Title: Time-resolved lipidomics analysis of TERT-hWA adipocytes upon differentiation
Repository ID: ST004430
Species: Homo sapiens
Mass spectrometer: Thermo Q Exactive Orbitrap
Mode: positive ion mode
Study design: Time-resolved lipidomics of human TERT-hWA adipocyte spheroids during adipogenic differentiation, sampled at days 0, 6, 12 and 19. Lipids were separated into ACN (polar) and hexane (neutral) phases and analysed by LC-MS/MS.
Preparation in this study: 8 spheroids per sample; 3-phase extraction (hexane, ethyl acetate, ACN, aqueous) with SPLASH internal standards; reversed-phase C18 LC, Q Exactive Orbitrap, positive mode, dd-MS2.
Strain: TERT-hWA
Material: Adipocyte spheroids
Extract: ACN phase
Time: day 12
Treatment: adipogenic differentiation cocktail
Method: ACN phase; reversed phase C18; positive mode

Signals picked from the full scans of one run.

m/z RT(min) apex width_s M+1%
565.5675 13.49 6.5e6 16 40
587.5493 13.49 3.7e6 19 40
610.6254 13.49 2.1e6 16 41
666.6880 13.49 3.4e5 19 45
603.5232 13.49 2.8e5 19 44
643.5280 13.49 2.7e5 19 36
818.1897 13.58 2.1e5 19 76
617.5124 13.63 2.3e5 16 40
730.5751 13.67 3.0e5 19 43
698.2559 13.85 6.9e6 16 67
813.6856 14.16 1.1e6 51 53
654.5677 14.16 2.1e5 13 46
832.2417 14.38 2.2e6 13 77
647.4597 14.43 4.1e6 16 47
787.6699 14.74 2.7e5 45 52
772.2749 15.01 2.8e6 16 77
593.5990 15.05 1.2e6 21 38
615.5808 15.05 7.0e5 24 42
638.6569 15.05 3.3e5 24 46
906.2606 15.36 5.2e5 16 91
846.2939 16.03 5.2e5 13 81
815.7014 16.17 3.3e5 59 57
980.2798 16.30 2.1e5 13 87
692.8357 19.06 2.6e5 907 -
351.0997 19.14 2.8e5 941 -
556.8608 19.19 4.2e5 920 -
634.8770 19.45 4.5e5 901 -
770.8519 19.59 2.2e5 861 -
624.8483 20.03 3.5e5 912 -
879.7424 20.74 2.5e5 19 66
874.7868 20.74 2.4e5 22 67
702.8645 20.79 3.1e5 872 -
498.9021 20.88 1.0e6 952 -
430.9145 21.01 1.5e6 957 -
902.8180 21.50 2.5e5 24 67
907.7738 21.50 2.4e5 21 66
876.8025 21.63 2.6e5 21 66
881.7576 21.68 2.5e5 19 59
566.8896 22.61 6.3e5 944 -
354.2856 25.12 4.0e5 945 -
251.1857 26.98 6.7e5 1157 -
251.0471 26.98 4.2e5 823 -
331.2028 27.03 2.5e5 557 -
492.4056 27.07 5.4e5 634 -
526.4324 27.07 4.2e5 1351 -
549.5081 27.12 1.4e6 483 -
371.3161 27.12 7.7e5 754 -
545.3401 27.12 3.8e5 623 -
318.1915 27.12 2.1e5 799 -
275.2585 27.16 3.0e5 882 -
391.2848 27.25 8.9e6 788 27
548.5047 27.25 3.6e6 551 -
304.2486 27.25 7.5e5 687 -
419.3162 27.25 5.9e5 684 30
550.5113 27.25 2.9e5 496 -
271.1461 27.29 4.2e5 687 -
399.2298 27.38 3.1e5 871 -
327.0784 27.47 1.3e6 786 -
264.2537 27.51 2.3e5 1050 -
361.2225 27.60 4.0e5 724 -
262.9130 27.73 2.3e5 342 -
327.0084 27.78 2.8e6 812 -
288.9556 27.78 4.7e5 475 -
279.1595 27.91 7.2e6 812 -
313.1437 27.91 3.2e6 890 22
369.1255 27.91 6.9e5 759 -
297.2425 27.91 3.2e5 956 -
255.1595 27.91 3.1e5 708 16
478.3900 27.91 3.1e5 666 -
329.0054 28.00 2.8e6 810 -
380.3376 28.09 2.9e5 983 -
272.1860 28.09 2.3e5 911 -
280.1628 28.13 1.3e6 810 -
283.2635 28.13 4.6e5 1380 -
378.2492 28.13 3.7e5 772 -
259.1908 28.17 5.4e5 887 -
273.1850 28.17 3.5e5 812 -
289.2740 28.17 2.7e5 945 -
277.1287 28.22 5.7e5 895 -
330.2196 28.22 2.6e5 1332 -
614.4847 28.35 2.3e5 980 -
328.0818 28.39 2.7e5 711 -
284.9615 28.44 1.5e6 493 -
331.0025 28.44 8.8e5 810 -
313.1929 28.57 5.5e5 812 -
570.4587 28.70 3.1e5 1039 -
287.2220 28.79 4.5e5 562 -
286.9586 28.92 1.4e6 533 -
291.2533 29.54 2.2e5 980 -
251.0005 29.63 2.1e5 666 -
468.3903 30.51 3.5e5 1127 -
553.4601 30.60 7.4e5 567 -
308.2799 30.78 3.7e5 1321 -
512.4167 30.78 2.9e5 1227 -
330.0089 30.78 2.8e5 759 -
328.0119 30.82 2.9e5 794 -
267.1207 30.96 2.2e5 778 -
478.8446 31.31 2.4e5 297 -
336.1290 31.35 2.7e5 1095 -
383.2046 31.53 7.1e5 1246 22
